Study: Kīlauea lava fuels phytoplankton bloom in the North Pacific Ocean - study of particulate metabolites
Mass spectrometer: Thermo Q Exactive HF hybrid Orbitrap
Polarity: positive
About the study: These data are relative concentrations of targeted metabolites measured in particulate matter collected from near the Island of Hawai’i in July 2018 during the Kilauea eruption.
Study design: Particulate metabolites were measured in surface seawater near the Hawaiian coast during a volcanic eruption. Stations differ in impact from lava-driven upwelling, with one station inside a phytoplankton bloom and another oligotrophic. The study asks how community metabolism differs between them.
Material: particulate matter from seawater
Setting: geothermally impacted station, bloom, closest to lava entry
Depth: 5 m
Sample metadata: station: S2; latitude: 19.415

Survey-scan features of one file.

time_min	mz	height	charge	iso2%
4.22	173.960	4.0e4	-	-
4.22	145.433	1.5e5	-	-
4.22	309.194	1.1e5	-	-
4.22	233.915	7.2e4	-	-
4.22	232.120	4.5e4	-	-
4.23	144.994	4.0e5	-	-
4.23	146.992	1.7e5	-	-
4.23	349.223	1.3e5	1	-
4.23	94.547	9.1e4	-	-
4.23	99.014	6.2e4	-	-
4.24	92.037	4.2e4	-	-
4.25	120.024	5.8e5	-	-
4.25	324.185	1.3e5	2	-
4.25	113.108	7.1e4	-	-
4.25	556.801	5.3e4	-	-
4.25	392.288	4.3e4	-	-
4.25	405.135	2.6e5	1	-
4.25	252.080	2.5e5	-	-
4.25	382.150	2.1e5	-	-
4.25	231.567	1.1e5	-	-
4.25	467.106	7.4e4	-	-
4.25	111.092	4.3e4	-	-
4.26	227.983	1.9e5	-	-
4.26	377.146	1.6e5	1	-
4.26	102.027	4.8e4	-	-
4.26	111.538	4.5e4	-	-
4.26	382.156	4.9e4	-	-
4.27	130.008	5.6e5	-	-
4.27	200.991	7.0e4	-	-
4.27	141.984	5.9e4	-	-
4.27	274.993	4.6e4	-	-
4.27	228.232	4.0e4	-	-
4.28	99.532	3.0e5	-	-
4.28	160.030	1.2e5	-	-
4.28	296.971	1.1e5	-	-
4.28	153.055	7.7e4	-	-
4.28	119.086	4.7e4	-	-
4.28	114.559	4.2e4	-	-
4.28	111.021	5.2e5	-	-
4.28	137.988	3.5e5	-	-
4.28	132.004	1.1e5	-	-
4.28	146.961	6.7e4	-	-
4.28	267.918	4.5e4	-	-
4.28	99.988	4.1e4	-	-
4.29	146.966	2.5e5	-	-
4.29	156.991	2.4e5	-	-
4.29	131.962	2.0e5	-	-
4.29	188.563	1.7e5	-	-
4.29	222.113	1.6e5	-	-
4.29	94.547	1.0e5	-	-
4.29	146.849	7.6e4	-	-
4.29	210.106	6.1e4	-	-
4.29	111.522	4.8e4	-	-
4.29	149.023	4.0e5	-	-
4.29	233.915	2.5e5	-	-
4.29	146.994	2.4e5	-	-
4.29	160.996	2.3e5	-	-
4.29	235.913	1.9e5	-	-
4.29	146.886	1.6e5	-	-
4.29	147.073	1.1e5	-	-
4.29	278.910	7.5e4	-	-
4.29	176.992	6.8e4	-	-
4.29	123.046	5.5e4	-	-
4.29	233.872	4.2e4	-	-
4.29	90.507	4.2e4	-	-
4.30	144.533	4.9e5	-	-
4.30	158.998	4.6e5	-	-
4.30	145.434	4.6e5	-	-
4.30	146.969	3.8e5	-	-
4.30	222.598	2.5e5	-	-
4.30	147.441	2.3e5	-	-
4.30	146.522	2.2e5	-	-
4.30	195.088	1.2e5	-	-
4.30	147.112	8.5e4	-	-
4.30	170.961	8.2e4	-	-
4.30	129.959	7.5e4	-	-
4.30	122.963	5.6e4	-	-
4.30	181.122	5.5e4	-	-
4.30	149.961	5.0e4	-	-
4.30	312.943	4.6e4	-	-
4.30	120.982	4.5e4	-	-
4.30	173.959	4.1e4	-	-
4.30	189.980	5.0e5	1	43
4.30	145.433	4.3e5	-	-
4.30	94.546	1.5e5	-	-
4.30	550.295	9.2e4	-	-
4.30	146.815	6.8e4	-	-
4.30	208.133	6.1e4	-	-
4.30	165.091	6.1e4	-	-
4.30	224.128	4.3e4	-	-
4.31	195.994	1.7e5	-	-
4.31	133.960	9.8e4	-	-
4.31	169.009	6.7e4	-	-
4.31	172.153	6.2e4	-	-
4.31	209.154	4.7e4	-	-
4.31	106.029	4.7e4	-	-
4.31	185.117	4.6e4	-	-
4.31	148.987	1.2e5	-	-
4.31	148.953	7.8e4	-	-
4.31	504.265	7.7e4	-	-
4.31	159.006	7.3e4	-	-
4.31	157.086	7.0e4	-	-
4.31	113.518	6.5e4	-	-
4.31	187.004	6.4e4	-	-
4.31	169.017	5.9e4	-	-
4.31	231.971	5.1e4	-	-
4.32	111.021	5.2e5	-	-
4.32	183.989	7.6e4	-	-
4.32	174.957	5.0e4	-	-
4.32	143.974	4.6e4	-	-
4.32	107.050	4.1e4	-	-
4.32	191.956	4.0e4	-	-
4.32	344.224	8.3e4	-	-
4.32	114.964	4.4e4	-	-
4.32	179.107	4.2e4	-	-
4.33	222.600	1.9e5	-	-
4.33	149.940	5.0e4	-	-
4.33	113.017	4.7e4	-	-
4.33	137.060	4.7e4	-	-
4.33	276.989	4.1e4	-	-
4.33	111.541	2.8e5	-	-
4.33	184.003	1.9e5	-	-
4.33	188.563	1.6e5	-	-
4.33	108.058	8.8e4	-	-
4.33	169.046	5.5e4	-	-
4.33	171.101	4.5e4	-	-
4.33	245.915	4.2e4	-	-
4.33	171.138	4.1e4	-	-
4.33	103.051	4.0e4	-	-
4.34	111.538	6.9e4	-	-
4.34	181.988	4.3e4	-	-
4.35	111.021	4.5e5	-	-
4.35	99.014	7.8e4	-	-
4.35	170.469	6.2e4	-	-
4.35	195.102	4.2e4	-	-
4.35	185.117	4.1e4	-	-
4.36	216.096	1.1e5	-	-
4.36	172.996	4.0e4	-	-
4.37	260.001	1.6e5	-	-
4.37	262.050	4.0e4	-	-
4.37	94.546	1.2e5	-	-
4.37	142.004	5.1e4	-	-
4.37	171.102	4.2e4	-	-
4.37	111.522	4.1e4	-	-
4.38	188.563	1.7e5	-	-
4.38	123.046	7.0e4	-	-
4.38	99.014	5.6e4	-	-
4.38	145.434	4.5e4	-	-
4.39	356.206	5.5e4	-	-
4.39	111.021	4.6e5	-	-
4.41	111.522	6.3e4	-	-
4.41	123.046	5.3e4	-	-
4.41	99.014	4.7e4	-	-
4.42	158.003	9.0e5	-	-
4.43	111.021	4.4e5	-	-
4.43	167.982	4.7e4	-	-
4.43	171.102	4.5e4	-	-
4.44	276.123	1.3e5	-	-
4.44	531.353	7.2e4	1	-
4.44	228.105	4.9e4	-	-
4.44	142.052	4.4e4	-	-
4.44	303.164	8.0e5	2	-
4.44	589.356	4.7e5	1	6
4.44	111.021	4.7e5	-	-
4.44	612.432	3.7e5	1	-
4.44	549.364	1.7e5	1	-
4.44	641.298	1.3e5	1	31
4.44	311.150	1.3e5	2	-
4.44	431.301	8.6e4	-	-
4.44	295.175	8.1e4	2	-
4.44	651.327	4.7e4	-	-
4.45	152.057	6.1e4	-	-
4.45	462.273	5.5e4	-	-
4.47	111.538	4.1e4	-	-
4.47	156.991	2.1e5	-	-
4.47	111.985	1.4e5	-	-
4.48	123.046	4.7e4	-	-
4.48	322.186	7.1e4	-	-
4.48	294.155	5.2e4	-	-
4.50	503.307	2.1e5	1	-
4.50	548.365	8.8e4	-	-
4.50	99.014	5.6e4	-	-
4.50	525.289	9.4e4	-	-
4.51	111.522	4.5e4	-	-
4.52	120.024	5.1e5	-	-
4.52	109.023	3.0e5	-	-
4.53	513.292	1.3e5	3	-
4.53	157.086	4.5e4	-	-
4.54	135.044	4.0e4	-	-
4.54	123.046	5.8e4	-	-
4.55	530.935	6.7e4	-	-
4.57	531.269	7.0e4	-	-
4.58	534.313	1.7e5	1	-
4.58	111.021	5.5e5	-	-
4.58	94.546	1.5e5	-	-
4.59	156.991	2.1e5	-	-
4.60	457.775	9.7e4	2	-
4.60	410.224	5.8e4	2	-
4.60	155.107	5.4e4	-	-
4.61	381.138	4.6e4	-	-
